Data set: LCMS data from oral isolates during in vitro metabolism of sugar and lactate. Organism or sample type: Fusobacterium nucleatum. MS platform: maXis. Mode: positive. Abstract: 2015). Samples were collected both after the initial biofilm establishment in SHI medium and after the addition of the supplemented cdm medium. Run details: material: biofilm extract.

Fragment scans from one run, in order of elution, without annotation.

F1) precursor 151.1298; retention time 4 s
94.060 (5), 107.070 (5), 116.927 (5), 118.066 (6), 119.015 (7), 120.081 (9), 125.984 (5), 132.000 (10), 134.097 (36), 135.103 (100), 136.107 (24), 139.981 (5), 148.104 (6), 151.129 (19)

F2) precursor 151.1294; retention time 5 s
107.072 (4), 120.080 (12), 132.001 (8), 134.096 (30), 135.103 (100), 136.106 (15), 151.129 (17)

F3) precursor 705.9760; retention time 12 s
302.987 (12), 366.144 (13), 433.236 (12), 483.991 (15), 541.985 (13), 570.817 (11), 602.029 (24), 603.911 (13), 622.009 (13), 623.041 (14), 644.008 (100), 645.018 (27), 655.887 (14), 705.970 (23)

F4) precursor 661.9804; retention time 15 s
98.923 (4), 192.008 (7), 242.932 (5), 341.942 (7), 370.840 (4), 470.828 (5), 496.035 (4), 512.828 (5), 563.824 (5), 582.011 (4), 582.910 (5), 590.904 (5), 659.983 (100), 661.985 (22)

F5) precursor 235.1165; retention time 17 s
110.072 (35), 120.979 (11), 140.913 (9), 141.978 (9), 162.132 (10), 169.962 (10), 177.914 (10), 188.970 (10), 191.975 (15), 200.968 (16), 201.945 (10), 213.935 (10), 233.007 (12), 235.118 (100)

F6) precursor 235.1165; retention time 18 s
94.046 (15), 105.067 (17), 110.070 (35), 128.986 (15), 138.026 (13), 140.924 (13), 152.115 (16), 154.946 (16), 156.917 (16), 158.970 (16), 172.969 (15), 217.116 (14), 223.012 (16), 235.115 (100)

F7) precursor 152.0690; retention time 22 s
88.016 (5), 104.009 (5), 120.080 (7), 122.094 (4), 134.095 (34), 135.103 (65), 136.106 (10), 136.930 (5), 137.114 (4), 146.998 (4), 150.127 (100), 152.069 (5)

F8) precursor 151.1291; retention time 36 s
91.055 (6), 95.008 (5), 110.016 (5), 110.978 (4), 119.071 (4), 120.079 (15), 122.093 (5), 128.052 (5), 132.003 (9), 134.095 (41), 135.103 (100), 136.107 (21), 146.997 (5), 151.131 (26)

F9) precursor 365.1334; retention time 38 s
100.985 (11), 138.947 (11), 149.023 (11), 149.094 (11), 190.931 (15), 214.995 (12), 279.092 (17), 292.057 (11), 301.907 (13), 303.957 (12), 309.216 (12), 310.996 (12), 341.233 (15), 365.135 (100)

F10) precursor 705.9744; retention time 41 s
324.896 (9), 400.097 (14), 466.790 (9), 473.933 (9), 492.994 (9), 502.188 (9), 504.899 (12), 510.918 (9), 542.940 (14), 555.280 (10), 561.002 (11), 629.091 (11), 644.009 (100), 645.027 (27)

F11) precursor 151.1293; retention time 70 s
106.006 (4), 108.052 (4), 110.014 (5), 110.975 (5), 118.063 (4), 120.079 (9), 121.082 (5), 122.085 (5), 132.007 (11), 134.096 (37), 135.102 (100), 136.105 (12), 137.109 (5), 151.131 (10)

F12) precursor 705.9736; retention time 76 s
211.140 (12), 252.055 (16), 255.008 (13), 358.906 (11), 395.061 (10), 502.956 (11), 513.134 (16), 590.869 (12), 602.011 (15), 602.043 (15), 644.009 (100), 645.016 (28), 665.955 (11), 705.977 (16)

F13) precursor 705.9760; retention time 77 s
266.965 (12), 272.959 (12), 448.901 (10), 559.880 (16), 588.882 (15), 600.691 (12), 600.984 (13), 602.031 (16), 622.040 (17), 633.416 (16), 637.967 (11), 644.009 (100), 645.017 (36), 705.978 (19)

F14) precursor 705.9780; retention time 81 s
107.963 (9), 408.878 (11), 415.959 (8), 476.980 (9), 519.347 (10), 540.008 (9), 541.855 (10), 575.953 (10), 602.015 (8), 644.010 (100), 645.017 (26), 654.216 (10), 687.983 (9), 705.974 (8)

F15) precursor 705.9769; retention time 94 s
126.022 (9), 250.913 (8), 308.901 (10), 401.938 (9), 456.531 (9), 510.860 (8), 525.360 (9), 565.967 (8), 603.050 (9), 622.023 (8), 644.008 (100), 645.003 (18), 645.136 (8), 646.023 (9)

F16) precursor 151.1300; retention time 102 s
91.057 (6), 107.074 (4), 114.993 (6), 120.080 (10), 122.063 (5), 122.094 (6), 131.999 (10), 134.096 (26), 135.104 (100), 136.107 (17), 140.021 (5), 151.129 (26)

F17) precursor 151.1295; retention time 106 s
93.074 (11), 106.064 (8), 110.006 (8), 119.036 (8), 119.076 (8), 122.096 (7), 128.018 (10), 131.033 (8), 132.001 (7), 134.099 (32), 135.104 (100), 136.108 (14), 149.118 (7), 151.130 (25)

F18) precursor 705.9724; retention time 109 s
314.978 (13), 365.133 (12), 493.803 (12), 496.820 (10), 503.536 (10), 582.011 (11), 592.404 (11), 609.013 (11), 622.013 (11), 644.010 (100), 644.126 (13), 645.011 (36), 646.006 (21), 705.982 (13)

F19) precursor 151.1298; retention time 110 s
70.992 (13), 79.978 (8), 116.974 (7), 122.100 (8), 128.985 (7), 132.004 (21), 132.080 (8), 134.095 (19), 134.936 (7), 135.102 (100), 135.172 (7), 136.105 (20), 139.064 (8), 151.132 (33)

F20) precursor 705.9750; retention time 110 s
267.118 (11), 417.357 (13), 462.329 (11), 488.115 (10), 540.494 (11), 567.379 (14), 593.936 (13), 602.017 (24), 644.008 (100), 645.011 (28), 646.022 (21), 646.932 (11), 648.598 (10), 705.976 (22)

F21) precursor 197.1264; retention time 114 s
98.058 (17), 100.075 (10), 109.029 (11), 110.058 (12), 121.064 (10), 125.114 (12), 138.963 (12), 141.140 (18), 150.118 (11), 153.064 (13), 169.134 (34), 170.133 (11), 176.981 (15), 197.127 (100)

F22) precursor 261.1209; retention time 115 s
98.060 (10), 100.993 (8), 107.048 (17), 136.076 (31), 153.065 (9), 154.074 (19), 155.078 (12), 158.925 (8), 180.953 (8), 219.109 (15), 240.043 (8), 244.931 (9), 259.215 (8), 261.121 (100)

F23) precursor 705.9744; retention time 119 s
282.013 (6), 478.964 (7), 538.003 (6), 558.398 (6), 581.430 (6), 590.768 (6), 594.499 (7), 599.980 (6), 616.382 (10), 622.693 (8), 644.008 (100), 645.009 (16), 667.323 (7), 705.981 (23)

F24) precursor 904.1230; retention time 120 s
283.103 (38), 284.102 (6), 294.842 (6), 301.122 (7), 450.729 (5), 463.536 (6), 516.874 (7), 518.409 (8), 590.874 (7), 644.010 (100), 645.013 (17), 806.823 (6), 811.312 (6), 813.785 (6)

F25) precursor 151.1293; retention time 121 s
104.005 (7), 105.067 (7), 107.082 (7), 110.972 (9), 116.933 (9), 119.015 (8), 120.077 (14), 121.089 (6), 132.001 (17), 134.096 (19), 135.103 (100), 136.107 (8), 148.119 (8), 151.126 (33)

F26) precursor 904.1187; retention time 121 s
281.124 (8), 283.101 (28), 284.116 (7), 285.109 (8), 310.930 (10), 484.485 (7), 514.930 (9), 644.008 (100), 644.141 (7), 645.015 (18), 717.383 (10), 777.350 (10), 819.319 (8), 857.296 (8)

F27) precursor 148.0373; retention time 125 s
104.007 (8), 106.002 (25), 110.974 (8), 119.067 (13), 120.079 (19), 124.010 (12), 132.001 (25), 134.095 (69), 134.946 (9), 135.104 (100), 139.001 (9), 139.062 (11)

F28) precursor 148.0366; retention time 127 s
104.908 (8), 105.989 (9), 110.975 (10), 116.929 (9), 116.972 (9), 120.077 (7), 120.951 (7), 124.016 (25), 126.046 (10), 128.984 (7), 132.002 (20), 132.085 (9), 134.097 (33), 135.104 (100)

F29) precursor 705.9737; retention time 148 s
248.987 (12), 307.151 (10), 434.907 (11), 438.100 (11), 455.996 (10), 462.393 (11), 482.774 (12), 502.501 (13), 528.883 (10), 582.002 (12), 602.034 (14), 644.006 (100), 645.009 (12), 646.012 (10)

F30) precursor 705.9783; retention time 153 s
251.067 (7), 297.026 (8), 398.470 (11), 473.323 (7), 484.893 (7), 518.871 (9), 531.394 (8), 569.020 (9), 579.076 (8), 603.032 (11), 644.007 (100), 644.191 (8), 645.022 (13), 705.977 (10)

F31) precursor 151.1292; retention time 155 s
104.998 (6), 105.067 (6), 110.008 (6), 110.976 (6), 118.059 (6), 120.081 (17), 132.006 (10), 134.094 (39), 134.941 (7), 135.045 (7), 135.103 (100), 136.106 (24), 151.132 (34)

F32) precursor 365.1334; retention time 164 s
120.079 (9), 124.012 (18), 156.073 (9), 199.945 (9), 199.990 (11), 213.161 (11), 262.926 (11), 279.126 (10), 302.976 (9), 331.276 (10), 342.247 (12), 349.055 (9), 363.259 (10), 365.134 (100)

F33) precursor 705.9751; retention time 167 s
314.943 (12), 333.817 (11), 365.136 (14), 416.390 (15), 569.258 (15), 575.906 (17), 583.015 (14), 600.409 (13), 639.975 (13), 644.006 (100), 644.121 (10), 645.006 (29), 677.319 (11), 705.985 (20)

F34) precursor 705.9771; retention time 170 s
134.997 (12), 273.907 (15), 391.923 (25), 422.116 (10), 453.980 (8), 455.333 (8), 559.857 (11), 562.974 (10), 617.099 (9), 644.013 (100), 645.007 (27), 646.016 (18), 647.854 (10), 690.026 (8)

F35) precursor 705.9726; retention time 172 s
401.475 (12), 477.993 (10), 540.027 (9), 542.263 (15), 583.020 (9), 593.912 (12), 597.915 (10), 602.027 (11), 621.839 (11), 625.836 (9), 644.012 (100), 645.010 (31), 646.024 (15), 705.973 (21)

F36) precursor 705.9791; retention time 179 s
189.016 (11), 246.931 (15), 387.033 (11), 397.954 (14), 577.784 (13), 602.027 (13), 621.418 (12), 626.359 (14), 644.009 (100), 645.019 (20), 646.011 (14), 660.191 (11), 703.994 (13), 705.987 (14)

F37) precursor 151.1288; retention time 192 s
91.059 (5), 93.066 (5), 105.039 (6), 105.069 (4), 105.881 (5), 110.007 (8), 120.080 (5), 132.001 (8), 134.096 (61), 134.941 (5), 135.104 (100), 136.105 (7), 136.932 (4), 151.132 (15)

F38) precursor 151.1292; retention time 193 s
97.928 (5), 105.067 (5), 108.079 (4), 114.996 (5), 120.042 (6), 120.081 (14), 122.019 (4), 130.962 (5), 134.096 (39), 134.937 (4), 135.103 (100), 136.105 (8), 137.107 (4), 151.130 (15)

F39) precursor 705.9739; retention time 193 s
334.931 (12), 367.994 (11), 411.398 (10), 475.990 (9), 512.715 (9), 530.964 (9), 537.990 (10), 569.424 (9), 602.017 (20), 644.010 (100), 645.013 (20), 662.448 (12), 663.371 (10), 703.945 (9)

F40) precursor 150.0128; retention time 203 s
98.957 (6), 112.956 (6), 118.967 (5), 120.079 (31), 125.020 (5), 128.981 (5), 129.038 (9), 131.998 (10), 132.014 (9), 134.094 (23), 135.103 (100), 136.106 (12), 148.110 (13), 150.009 (5)

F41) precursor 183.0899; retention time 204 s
97.968 (6), 99.963 (3), 101.948 (5), 115.053 (15), 116.054 (5), 116.931 (4), 116.970 (3), 128.052 (4), 130.955 (4), 141.062 (3), 159.968 (3), 162.965 (3), 168.070 (10), 183.090 (100)

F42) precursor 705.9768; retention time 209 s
277.055 (15), 403.948 (15), 428.065 (15), 444.099 (12), 466.012 (12), 561.785 (12), 569.377 (16), 602.002 (13), 622.167 (14), 644.009 (100), 645.026 (28), 667.077 (15), 696.509 (13), 705.976 (20)

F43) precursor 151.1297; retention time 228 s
91.054 (6), 106.065 (6), 107.072 (6), 109.081 (7), 110.975 (8), 120.079 (11), 122.015 (6), 132.004 (8), 134.066 (7), 134.095 (34), 135.104 (100), 136.107 (16), 140.035 (7), 151.129 (12)

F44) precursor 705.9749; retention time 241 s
292.986 (11), 427.934 (9), 464.124 (8), 471.485 (10), 519.066 (12), 527.960 (9), 547.033 (11), 584.516 (8), 592.036 (11), 602.020 (13), 624.026 (9), 631.580 (13), 644.004 (100), 645.005 (31)

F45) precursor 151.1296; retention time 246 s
91.048 (8), 92.057 (6), 106.065 (8), 110.976 (6), 120.080 (13), 121.088 (6), 124.012 (5), 125.067 (5), 128.020 (6), 132.000 (6), 134.097 (16), 135.103 (100), 136.104 (14), 151.132 (52)

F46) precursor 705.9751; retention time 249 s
324.054 (13), 351.977 (16), 396.891 (14), 403.908 (11), 436.345 (12), 454.981 (13), 465.914 (14), 468.284 (15), 579.547 (11), 593.898 (14), 643.020 (11), 644.006 (100), 646.017 (12), 705.983 (24)

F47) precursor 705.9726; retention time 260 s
389.393 (12), 406.917 (10), 419.441 (15), 429.000 (16), 504.989 (10), 587.474 (11), 602.026 (12), 622.048 (17), 631.880 (11), 644.009 (100), 645.000 (15), 645.045 (14), 645.998 (16), 646.993 (10)

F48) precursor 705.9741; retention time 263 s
162.967 (11), 278.853 (9), 370.893 (9), 467.896 (10), 469.093 (11), 488.550 (10), 508.973 (11), 566.559 (8), 602.037 (8), 603.058 (9), 620.942 (9), 644.010 (100), 645.014 (19), 705.966 (13)

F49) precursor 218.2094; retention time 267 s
97.991 (6), 101.951 (7), 102.092 (6), 105.998 (6), 106.088 (6), 152.990 (5), 174.993 (5), 186.013 (8), 190.956 (5), 191.027 (5), 193.008 (6), 195.972 (6), 198.964 (5), 218.210 (100)

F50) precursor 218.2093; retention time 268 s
89.072 (13), 120.997 (14), 128.952 (13), 131.003 (14), 135.931 (13), 141.092 (19), 156.172 (12), 163.122 (13), 178.903 (12), 181.002 (18), 196.909 (13), 200.199 (24), 214.958 (12), 218.209 (100)

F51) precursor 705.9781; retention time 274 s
187.014 (10), 318.933 (11), 452.844 (13), 472.990 (12), 553.485 (16), 573.417 (12), 581.935 (9), 597.896 (10), 601.546 (11), 643.944 (11), 644.008 (100), 645.003 (27), 684.017 (13), 705.984 (18)

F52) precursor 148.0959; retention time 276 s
90.980 (8), 106.004 (8), 108.079 (8), 110.010 (7), 116.972 (9), 119.017 (9), 120.082 (10), 122.060 (16), 122.098 (6), 124.014 (32), 132.003 (9), 134.096 (47), 134.941 (8), 135.103 (100)

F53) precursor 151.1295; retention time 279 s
92.054 (6), 95.071 (7), 106.059 (6), 108.080 (7), 119.019 (7), 120.084 (8), 121.085 (16), 122.056 (7), 134.002 (6), 134.095 (73), 135.078 (8), 135.104 (100), 136.107 (28), 151.130 (32)

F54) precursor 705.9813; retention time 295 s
224.978 (8), 265.935 (8), 371.917 (7), 391.970 (7), 475.942 (9), 491.908 (8), 577.923 (7), 600.409 (18), 622.013 (7), 644.013 (100), 645.006 (11), 646.024 (6), 651.928 (6), 677.904 (7)

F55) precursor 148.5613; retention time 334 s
108.904 (4), 115.051 (5), 120.084 (9), 132.071 (4), 134.097 (39), 135.104 (100), 136.105 (7), 147.026 (4)

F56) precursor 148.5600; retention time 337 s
90.980 (5), 91.052 (4), 106.004 (12), 110.006 (5), 112.964 (4), 118.061 (4), 120.078 (8), 121.082 (5), 124.013 (12), 134.095 (38), 135.104 (100), 135.142 (5), 135.951 (4), 136.105 (5)

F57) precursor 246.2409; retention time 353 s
106.085 (5), 116.003 (6), 120.083 (8), 125.003 (6), 164.942 (6), 179.103 (6), 191.920 (6), 196.962 (6), 223.003 (7), 228.227 (12), 232.864 (6), 235.135 (7), 241.047 (7), 246.241 (100)

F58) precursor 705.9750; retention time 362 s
317.055 (8), 391.143 (8), 437.484 (11), 444.820 (9), 457.830 (9), 509.534 (10), 563.509 (9), 598.811 (10), 603.016 (10), 644.013 (100), 645.008 (21), 646.016 (21), 667.123 (8), 686.450 (9)

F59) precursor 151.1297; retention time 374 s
110.976 (6), 120.080 (9), 121.084 (5), 134.095 (45), 135.104 (100), 136.107 (8), 151.131 (20)

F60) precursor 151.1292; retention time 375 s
94.071 (7), 107.071 (6), 108.071 (5), 110.978 (8), 120.082 (18), 122.058 (5), 122.095 (5), 129.065 (6), 134.095 (74), 135.103 (100), 135.142 (6), 136.106 (26), 139.069 (6), 151.130 (36)

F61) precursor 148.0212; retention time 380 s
106.001 (18), 117.073 (4), 118.059 (5), 120.082 (8), 122.094 (5), 124.013 (14), 125.016 (8), 132.004 (20), 134.095 (45), 135.104 (100), 137.095 (4), 142.030 (6)

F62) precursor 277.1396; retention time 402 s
105.033 (17), 118.020 (15), 138.952 (14), 144.951 (13), 156.972 (11), 171.032 (14), 185.929 (11), 201.047 (45), 202.046 (11), 212.954 (15), 238.929 (11), 245.193 (11), 254.060 (12), 277.140 (100)

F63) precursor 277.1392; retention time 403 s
139.981 (11), 155.090 (9), 178.980 (11), 183.040 (11), 194.906 (11), 204.957 (12), 224.092 (11), 225.133 (13), 233.071 (13), 233.974 (11), 242.033 (12), 261.090 (11), 264.989 (10), 277.140 (100)

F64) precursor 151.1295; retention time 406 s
91.052 (5), 118.063 (5), 120.080 (13), 132.002 (5), 132.083 (6), 134.095 (53), 135.104 (100), 136.107 (22), 151.131 (18)

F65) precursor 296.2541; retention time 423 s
122.028 (9), 132.019 (10), 152.975 (11), 156.043 (11), 162.921 (9), 165.984 (8), 173.965 (11), 220.053 (10), 221.120 (9), 234.915 (13), 243.963 (9), 249.075 (11), 250.992 (11), 296.254 (100)

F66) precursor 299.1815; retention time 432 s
56.969 (8), 123.079 (6), 160.994 (7), 200.962 (7), 202.950 (8), 214.922 (7), 232.934 (7), 239.230 (7), 256.004 (7), 257.250 (11), 261.212 (7), 275.258 (12), 283.086 (6), 299.183 (100)

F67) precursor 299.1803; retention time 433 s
128.893 (8), 140.917 (8), 143.028 (9), 154.082 (9), 214.918 (8), 226.045 (7), 235.975 (8), 237.160 (10), 247.163 (10), 247.842 (8), 257.246 (8), 258.238 (9), 276.982 (9), 299.180 (100)

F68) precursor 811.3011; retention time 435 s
184.068 (6), 267.870 (8), 425.135 (100), 426.135 (39), 427.137 (10), 468.934 (6), 487.333 (6), 554.881 (6), 616.457 (6), 624.468 (6), 636.155 (6), 689.859 (6), 690.048 (7), 714.577 (9)

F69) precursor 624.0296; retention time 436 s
393.968 (5), 413.977 (5), 415.971 (4), 455.985 (5), 475.999 (5), 477.990 (7), 540.004 (14), 558.010 (5), 622.028 (100)

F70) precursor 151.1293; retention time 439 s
120.081 (13), 134.096 (48), 135.104 (100), 136.108 (9), 148.114 (4), 151.130 (20)

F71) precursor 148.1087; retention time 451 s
120.080 (9), 122.096 (6), 124.016 (5), 132.075 (4), 134.096 (22), 135.103 (100), 138.092 (5)

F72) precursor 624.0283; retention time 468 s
393.968 (8), 477.991 (5), 540.006 (11), 558.015 (7), 622.029 (100)

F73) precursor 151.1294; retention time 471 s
120.079 (8), 122.096 (5), 134.096 (24), 135.104 (100), 136.107 (7), 151.129 (14)

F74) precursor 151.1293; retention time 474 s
118.068 (5), 120.080 (12), 121.083 (5), 134.098 (28), 135.104 (100), 136.106 (15), 151.131 (35)

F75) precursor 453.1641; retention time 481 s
166.942 (8), 284.924 (7), 310.979 (8), 361.267 (9), 365.916 (8), 369.193 (7), 385.663 (7), 386.680 (8), 398.093 (13), 402.477 (10), 426.296 (8), 427.123 (11), 450.872 (7), 453.167 (100)

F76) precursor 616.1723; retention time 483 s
100.029 (3), 288.936 (3), 317.069 (3), 358.963 (3), 437.191 (9), 438.199 (7), 498.147 (8), 499.145 (4), 555.177 (6), 557.160 (74), 558.168 (29), 559.169 (4), 614.187 (9), 616.177 (100)

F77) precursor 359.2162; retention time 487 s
143.002 (10), 188.923 (9), 201.931 (12), 215.033 (12), 226.123 (9), 250.913 (10), 262.945 (13), 297.078 (11), 304.965 (10), 325.072 (10), 337.087 (13), 340.086 (12), 357.261 (11), 359.217 (100)

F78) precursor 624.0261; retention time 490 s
413.973 (5), 455.984 (5), 475.989 (6), 477.987 (5), 540.005 (14), 558.012 (10), 622.028 (100)

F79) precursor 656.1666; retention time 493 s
169.091 (4), 406.905 (4), 431.106 (4), 505.839 (4), 557.164 (23), 558.168 (17), 614.178 (9), 615.183 (4), 615.227 (6), 616.175 (100), 616.447 (5), 617.179 (42), 618.180 (7), 656.169 (7)

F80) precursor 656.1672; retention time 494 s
350.872 (4), 405.000 (4), 557.160 (23), 558.169 (13), 597.939 (5), 614.181 (9), 616.175 (100), 617.180 (37), 618.166 (8), 619.185 (8), 638.159 (7), 646.684 (4)

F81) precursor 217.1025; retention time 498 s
128.950 (10), 133.967 (7), 134.941 (10), 141.017 (9), 142.978 (10), 146.994 (20), 149.013 (11), 166.064 (12), 183.996 (7), 188.926 (9), 193.004 (13), 206.096 (8), 213.082 (11), 217.102 (100)

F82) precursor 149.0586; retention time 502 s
105.034 (12), 120.080 (10), 134.096 (32), 135.104 (100), 136.109 (9), 149.060 (15)

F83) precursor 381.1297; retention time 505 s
149.060 (10), 187.907 (9), 196.917 (10), 202.951 (10), 219.988 (10), 244.931 (8), 269.955 (9), 273.864 (9), 310.902 (14), 316.050 (8), 337.061 (10), 353.835 (10), 379.199 (9), 381.129 (100)

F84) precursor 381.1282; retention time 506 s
204.877 (7), 257.957 (7), 263.985 (8), 274.906 (8), 276.899 (7), 314.202 (7), 331.215 (9), 346.031 (7), 351.055 (7), 359.227 (12), 361.021 (9), 365.855 (7), 368.681 (8), 381.129 (100)

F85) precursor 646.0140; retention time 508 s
233.968 (12), 307.008 (11), 311.128 (11), 311.193 (12), 373.350 (13), 384.874 (14), 386.884 (15), 448.024 (12), 560.036 (12), 561.766 (12), 581.478 (14), 591.131 (12), 642.989 (16), 644.010 (100)

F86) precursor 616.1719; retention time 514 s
137.065 (4), 222.980 (4), 378.107 (4), 409.338 (4), 442.134 (4), 497.153 (5), 498.145 (15), 555.174 (6), 557.165 (64), 558.169 (32), 559.166 (5), 572.182 (9), 614.177 (13), 616.177 (100)

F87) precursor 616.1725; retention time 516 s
253.948 (4), 413.127 (5), 417.268 (4), 433.903 (5), 470.120 (5), 495.171 (4), 496.159 (5), 497.149 (4), 498.153 (10), 555.162 (5), 557.161 (62), 558.170 (38), 614.178 (5), 616.177 (100)

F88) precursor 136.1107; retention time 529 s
59.023 (12), 107.070 (14), 120.078 (15), 121.087 (35), 133.956 (8), 134.094 (11), 136.112 (100)

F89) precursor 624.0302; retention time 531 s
351.952 (5), 393.970 (6), 455.989 (4), 475.993 (6), 477.988 (5), 540.006 (10), 558.016 (5), 622.030 (100)

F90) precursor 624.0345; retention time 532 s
393.971 (5), 455.989 (6), 477.984 (7), 540.007 (11), 622.030 (100), 624.038 (4)

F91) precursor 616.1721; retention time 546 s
225.940 (9), 389.928 (10), 402.893 (9), 496.147 (9), 498.150 (15), 499.152 (9), 501.413 (8), 526.981 (9), 534.924 (8), 539.445 (11), 555.163 (13), 557.163 (63), 558.164 (33), 616.176 (100)
